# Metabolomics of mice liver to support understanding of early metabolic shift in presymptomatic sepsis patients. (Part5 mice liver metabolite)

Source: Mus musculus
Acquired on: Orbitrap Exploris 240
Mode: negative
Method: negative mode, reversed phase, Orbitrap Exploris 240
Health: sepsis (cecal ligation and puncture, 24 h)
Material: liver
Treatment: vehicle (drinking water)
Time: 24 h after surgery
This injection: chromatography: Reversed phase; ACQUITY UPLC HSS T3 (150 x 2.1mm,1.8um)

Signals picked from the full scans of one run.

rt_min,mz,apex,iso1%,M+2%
4.41,180.067,4.1e5,-,-
4.41,324.989,4.1e5,-,-
4.44,286.188,7.0e5,-,-
4.45,132.868,3.8e5,-,-
4.45,160.842,3.4e5,-,-
4.45,162.839,3.3e5,-,-
4.46,134.865,3.2e5,-,-
4.47,145.931,1.1e6,-,-
4.47,215.868,8.1e5,-,-
4.47,125.873,7.3e5,-,-
4.47,217.866,5.4e5,-,-
4.47,127.870,4.6e5,-,-
4.51,231.932,2.2e6,-,-
4.52,611.145,1.5e7,26,12
4.52,187.942,1.8e6,-,-
4.52,665.064,1.2e6,30,25
4.52,277.086,1.1e6,-,-
4.52,191.020,1.0e6,-,-
4.52,68.996,9.2e5,-,-
4.54,369.099,5.0e5,15,-
4.55,245.114,7.2e5,12,-
4.56,151.026,8.5e6,6,-
4.56,235.926,1.4e6,-,-
4.56,265.019,4.7e5,6,-
4.56,296.956,3.6e5,-,-
4.56,207.931,3.5e5,-,-
4.57,225.897,7.2e5,-,-
4.57,135.902,5.9e5,2,33
4.57,215.868,3.4e5,-,-
4.57,125.873,3.3e5,-,-
4.59,258.146,3.8e5,-,-
4.61,243.062,2.7e7,10,1
4.61,279.039,1.4e7,10,32
4.61,357.055,1.2e7,12,2
4.61,112.986,7.4e6,3,-
4.61,289.068,3.8e6,11,2
4.61,306.058,2.6e6,10,-
4.61,367.927,1.7e6,12,67
4.61,387.985,1.4e6,14,-
4.61,200.056,8.7e5,10,-
4.61,231.135,7.9e5,10,-
4.61,342.987,7.7e5,-,-
4.61,359.031,5.6e5,14,-
4.61,202.079,5.4e5,15,-
4.61,540.044,5.2e5,23,-
4.61,405.901,3.7e5,-,-
4.61,403.904,3.7e5,-,-
4.61,111.020,3.3e5,-,-
4.61,407.052,3.0e5,15,-
4.62,68.996,8.1e5,-,-
4.62,132.868,5.8e5,-,-
4.62,134.865,4.4e5,-,-
4.63,377.956,1.0e6,14,32
4.64,103.040,4.7e5,7,-
4.66,245.114,7.6e5,11,-
4.68,336.060,6.7e5,-,-
4.69,258.146,1.1e6,12,-
4.69,207.931,3.5e5,-,-
4.72,155.874,3.3e5,-,-
4.73,68.996,1.1e6,1,-
4.76,231.135,1.4e6,10,-
4.79,298.070,5.4e5,10,-
4.80,337.044,2.0e6,11,-
4.84,125.873,7.4e5,-,-
4.91,235.926,1.4e6,-,-
4.91,225.897,1.4e6,-,-
4.91,135.902,1.2e6,1,29
4.91,215.868,1.1e6,-,-
4.91,125.873,9.9e5,-,-
4.91,217.866,7.0e5,3,16
4.91,127.870,6.2e5,-,-
4.91,227.894,4.5e5,5,-
4.91,207.837,3.8e5,-,-
4.93,259.130,7.2e5,13,-
4.97,205.840,3.5e5,-,-
5.01,201.124,1.0e6,10,-
5.01,68.996,8.0e5,-,-
5.01,237.088,3.0e5,-,-
5.05,259.130,2.5e6,12,-
5.05,391.938,5.2e5,-,-
5.05,411.996,3.7e5,-,-
5.05,320.173,3.5e5,18,-
5.05,393.935,3.0e5,23,17
5.06,267.073,2.6e7,11,1
5.06,381.066,6.1e6,15,2
5.06,112.986,5.7e6,2,-
5.06,325.108,5.3e6,11,3
5.06,535.155,2.3e6,24,6
5.06,330.069,1.5e6,11,-
5.06,303.050,1.1e6,11,33
5.06,68.996,1.1e6,1,-
5.06,202.079,5.9e5,10,-
5.06,413.004,5.0e5,17,17
5.06,589.073,3.6e5,26,-
5.06,571.131,3.2e5,30,-
5.07,360.071,1.7e6,13,-
5.09,625.161,1.1e6,26,11
5.13,187.109,3.9e5,-,-
5.14,201.124,1.1e6,11,-
5.14,227.894,3.8e5,4,9
